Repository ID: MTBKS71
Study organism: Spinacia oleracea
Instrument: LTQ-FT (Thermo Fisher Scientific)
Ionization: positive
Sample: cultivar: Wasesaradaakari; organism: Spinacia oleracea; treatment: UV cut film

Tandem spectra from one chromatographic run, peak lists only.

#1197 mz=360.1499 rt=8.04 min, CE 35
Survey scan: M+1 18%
127.0903 9
144.9898 11
162.8429 9
180.0758 5
198.0941 9
259.0166 9
272.2547 5
288.7568 27
305.7950 3
306.7350 16
323.9071 14
324.8101 100
328.1017 4
342.3832 71
342.9911 37
344.0973 23
345.1049 24
346.1906 34

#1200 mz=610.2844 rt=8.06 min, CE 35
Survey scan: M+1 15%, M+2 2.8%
174.1920 3
195.0942 15
236.1674 9
365.2164 13
366.2969 4
368.2134 11
369.2888 3
397.2173 94
398.2670 24
434.1649 3
436.0541 13
437.2075 3
448.1583 100
449.1660 25
577.2609 24
578.3597 8
591.2144 3
592.2034 3

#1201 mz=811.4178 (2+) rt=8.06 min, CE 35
666.1013 27
680.0724 74
681.0339 14
722.6322 21
727.9409 10
736.5870 100
737.4219 27
787.7848 5
788.5403 12
793.1016 7
793.9011 7
994.4062 5
1065.3490 10
1066.3938 8
1164.4691 19
1165.4985 16
1221.4255 8
1222.4540 11

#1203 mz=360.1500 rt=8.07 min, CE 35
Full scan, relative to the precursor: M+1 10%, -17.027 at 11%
127.0882 8
145.1027 8
163.0426 6
180.1631 5
198.1635 5
258.8856 9
272.1420 3
288.9192 23
306.8057 14
324.1356 12
324.8096 100
328.0232 7
331.2360 3
342.1657 13
342.8768 66
344.1604 18
345.1789 9
346.0730 20

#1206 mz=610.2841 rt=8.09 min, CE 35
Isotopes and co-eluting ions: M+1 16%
174.1900 4
195.1296 19
224.2249 3
236.2467 8
365.2349 13
366.2725 5
368.1808 12
397.2202 97
398.3073 22
434.2097 3
436.1075 13
437.2148 3
448.1730 100
449.2255 22
577.1957 24
578.2013 10
591.1577 2
592.1948 3

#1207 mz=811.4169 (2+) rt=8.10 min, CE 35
666.1066 24
666.9375 5
680.0606 67
680.9641 11
722.6349 18
727.6857 6
736.5715 100
737.4487 15
788.1131 14
793.6031 9
994.3614 5
1065.3344 9
1066.4447 6
1164.4517 19
1165.4395 15
1166.4849 5
1221.4744 9
1222.5333 9

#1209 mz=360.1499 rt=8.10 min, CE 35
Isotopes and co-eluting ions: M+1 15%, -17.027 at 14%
127.0919 12
145.1508 7
162.8092 8
180.1590 13
198.1098 7
258.9269 9
271.2818 4
276.0165 8
288.9218 22
306.7968 17
323.7223 14
324.3984 37
325.0100 100
328.0974 6
331.1963 10
343.9962 28
345.0780 23
346.0689 29

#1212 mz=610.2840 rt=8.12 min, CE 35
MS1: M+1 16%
174.1713 3
195.1176 18
224.1316 3
236.1807 8
365.1575 12
366.1530 5
368.1348 12
369.2037 2
397.1929 95
398.2097 19
434.2515 3
436.0760 14
437.2194 3
448.2026 100
449.2782 21
577.2485 22
578.3253 9
592.1943 4

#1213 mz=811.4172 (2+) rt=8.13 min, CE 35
666.0106 26
666.9106 7
679.7807 37
680.4224 74
722.6980 20
736.3046 54
737.0832 100
788.0780 19
788.9164 7
793.0720 11
793.8897 8
1065.4565 14
1066.3899 7
1164.4429 21
1165.5006 21
1166.5188 7
1221.4458 13
1222.4724 15

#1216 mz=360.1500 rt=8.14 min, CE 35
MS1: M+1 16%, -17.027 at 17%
145.1835 5
162.9607 11
180.1409 9
198.1329 7
258.9065 6
272.1371 4
276.7058 7
288.8155 35
306.8313 12
324.2287 46
325.0037 100
328.1019 9
331.1140 9
341.9666 15
342.9078 81
344.0939 38
345.1619 31
346.1341 36

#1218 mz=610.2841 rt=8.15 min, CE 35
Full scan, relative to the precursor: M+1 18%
174.1872 3
192.1371 3
195.1647 20
224.2152 4
236.1026 10
365.2230 13
366.2258 4
368.1986 10
369.3228 2
397.2322 100
398.2432 24
434.1577 3
436.0370 15
448.1920 99
449.2474 25
577.1961 23
578.1724 7
592.2508 3

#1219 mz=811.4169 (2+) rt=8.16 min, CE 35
666.1054 38
679.7157 52
680.3770 58
681.0264 14
722.7141 22
723.5093 7
727.7253 9
728.4898 7
736.2913 71
736.9852 100
788.1047 24
793.4964 12
1065.3999 14
1066.4474 11
1164.4941 27
1165.4861 23
1221.4845 14
1222.5027 13

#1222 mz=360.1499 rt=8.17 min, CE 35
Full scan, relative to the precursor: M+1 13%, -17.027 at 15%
127.1689 8
145.0907 5
162.9191 8
180.1620 7
198.1425 3
276.6951 5
288.9994 17
306.7019 17
324.7415 100
328.0182 3
331.1704 13
337.6754 3
338.3071 2
342.8214 71
344.0912 27
345.0528 21
346.1527 33

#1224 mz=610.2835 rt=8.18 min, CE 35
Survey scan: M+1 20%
174.1842 4
192.2231 3
195.1460 19
236.2144 11
365.2357 14
366.2237 5
368.2177 12
369.2637 2
380.3379 2
397.2341 97
398.2256 25
413.1581 3
436.0903 15
437.2944 3
448.1767 100
449.2275 26
577.2153 24
578.2304 10

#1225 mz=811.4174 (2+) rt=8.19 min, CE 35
666.1015 27
666.9606 7
680.1264 74
680.9480 15
722.6397 19
723.4681 6
736.6572 100
737.4598 22
788.1531 18
793.5746 9
994.4960 4
1065.4021 8
1066.4165 8
1164.5265 17
1165.5015 22
1166.4226 7
1221.5359 9
1222.5066 12

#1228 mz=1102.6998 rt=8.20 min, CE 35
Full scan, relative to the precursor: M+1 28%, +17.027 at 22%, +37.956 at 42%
339.1039 7
485.2526 13
486.2632 22
487.3215 7
504.1823 5
608.2631 9
619.4142 4
647.3295 18
648.2852 25
665.1749 68
666.3488 100
835.3312 4
860.5424 4
892.2401 8
893.2396 6
989.4001 5
1044.3667 26
1084.5575 37

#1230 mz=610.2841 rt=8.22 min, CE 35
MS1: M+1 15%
174.2090 4
195.0895 18
224.1305 3
236.1055 10
336.2272 3
348.3244 3
365.2529 15
366.3137 5
368.1867 10
369.1912 3
397.2381 96
398.2112 22
434.1853 3
436.0789 14
448.2172 100
449.1780 23
577.2065 24
578.2404 8

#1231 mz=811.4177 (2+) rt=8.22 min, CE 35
666.0853 26
679.7825 38
680.4754 45
722.6734 20
723.3883 4
736.5699 100
737.4344 16
788.1020 14
793.0535 5
793.8655 5
994.3940 5
1065.3615 8
1066.3820 8
1164.4712 18
1165.4614 15
1166.5428 5
1221.5317 11
1222.4778 8

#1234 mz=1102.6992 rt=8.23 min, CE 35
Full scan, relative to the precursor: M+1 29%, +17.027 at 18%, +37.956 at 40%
339.0797 9
340.3476 5
391.1347 6
485.4366 18
486.2563 18
514.1631 4
607.3204 11
608.3542 9
647.1984 18
648.2314 32
665.2409 62
666.1851 100
892.3282 7
893.1018 5
971.5077 7
989.5452 5
1044.5410 27
1084.5610 43

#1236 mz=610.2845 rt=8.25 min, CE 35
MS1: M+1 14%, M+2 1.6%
174.1409 3
195.1197 17
224.2073 3
236.1667 11
365.2062 14
366.2864 5
368.1141 13
369.2278 3
397.1697 100
398.1977 23
434.2368 3
436.0594 15
448.1534 100
449.1447 27
577.1800 23
578.2921 9
591.3257 3
592.3163 3

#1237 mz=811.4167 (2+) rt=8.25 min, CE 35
666.0671 24
666.9053 4
680.0553 67
680.9547 10
722.6841 17
727.6042 6
736.5878 100
737.4256 15
788.0665 16
793.1596 9
994.3701 7
1065.3662 9
1066.4218 6
1164.5184 18
1165.4866 14
1166.4631 4
1221.4856 11
1222.4766 8

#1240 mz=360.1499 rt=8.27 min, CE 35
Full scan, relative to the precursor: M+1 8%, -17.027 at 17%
127.1246 6
145.1595 6
163.0258 7
179.8891 3
198.1129 7
272.0518 4
289.0963 16
297.2534 5
306.8702 10
324.1826 28
324.9390 100
328.0226 9
331.0326 4
341.8598 11
342.8425 73
344.1240 23
345.1908 24
346.1719 35

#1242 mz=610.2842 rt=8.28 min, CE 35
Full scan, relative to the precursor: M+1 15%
174.1400 4
195.0970 18
224.1596 4
236.2421 10
336.2314 3
365.1790 14
366.2229 5
368.2151 11
397.2291 98
398.2504 23
434.1543 3
436.1199 13
437.2194 3
448.1272 100
449.1916 23
577.2691 25
578.3493 9
592.2164 3

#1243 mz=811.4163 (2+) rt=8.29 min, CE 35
666.1328 30
666.9066 6
680.0843 77
680.8840 20
722.4071 6
723.0618 15
727.6473 8
736.3259 36
736.9467 100
787.7186 7
788.4550 16
1065.3512 7
1066.4180 8
1164.4547 17
1165.4957 24
1166.4222 7
1221.5297 9
1222.4927 10

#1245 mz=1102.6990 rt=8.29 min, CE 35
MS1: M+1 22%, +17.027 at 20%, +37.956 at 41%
339.0957 7
485.2289 19
486.2379 20
487.1838 6
536.3867 4
607.2532 9
608.2986 7
647.2473 29
648.2292 25
665.1951 80
666.3396 100
892.3579 8
893.3927 9
971.3209 5
989.5430 5
1044.4326 29
1083.6927 6
1084.6177 30

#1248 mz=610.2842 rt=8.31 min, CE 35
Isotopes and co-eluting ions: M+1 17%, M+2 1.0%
174.0883 3
195.0856 17
224.2306 3
236.1779 10
336.1639 3
365.2236 12
366.2217 5
368.2438 11
397.2390 90
398.2216 24
434.2191 4
436.1727 12
437.2006 2
448.1924 100
449.2263 20
577.1921 26
578.3035 8
592.3369 3

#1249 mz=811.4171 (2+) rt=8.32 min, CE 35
666.0989 39
666.9399 8
679.8541 60
680.5095 63
722.6387 28
728.1058 10
736.2868 76
737.0110 100
787.9264 17
788.6877 13
793.1880 14
994.3972 7
1065.3818 15
1066.5249 9
1164.4342 31
1165.4274 26
1221.4720 16
1222.4893 15

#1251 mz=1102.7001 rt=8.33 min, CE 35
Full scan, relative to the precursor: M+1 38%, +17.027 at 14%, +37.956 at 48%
339.1571 7
357.1672 4
485.3784 12
486.3582 23
487.3370 5
504.2518 8
607.5254 7
608.2800 8
647.2485 19
648.3051 25
665.2069 66
666.3489 100
746.1307 6
892.7134 4
893.3301 8
971.2488 5
1044.4431 36
1084.6050 50

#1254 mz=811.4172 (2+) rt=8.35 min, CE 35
666.1880 18
680.1264 72
680.9550 19
722.6926 21
727.9297 9
736.0892 6
736.6894 100
737.4574 21
788.5147 17
793.2468 8
794.0402 7
1065.4408 8
1066.4625 8
1164.5181 19
1165.5269 23
1166.4877 10
1221.4452 7
1222.4546 15

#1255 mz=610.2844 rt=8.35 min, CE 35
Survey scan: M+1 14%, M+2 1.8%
174.0982 3
195.1472 17
224.1898 3
236.1456 8
336.1345 3
348.3088 3
365.1995 12
366.2870 6
368.2227 10
397.2336 94
398.2480 21
434.1737 3
436.0794 12
448.2017 100
449.2166 19
577.2200 23
578.2247 8
592.2383 3
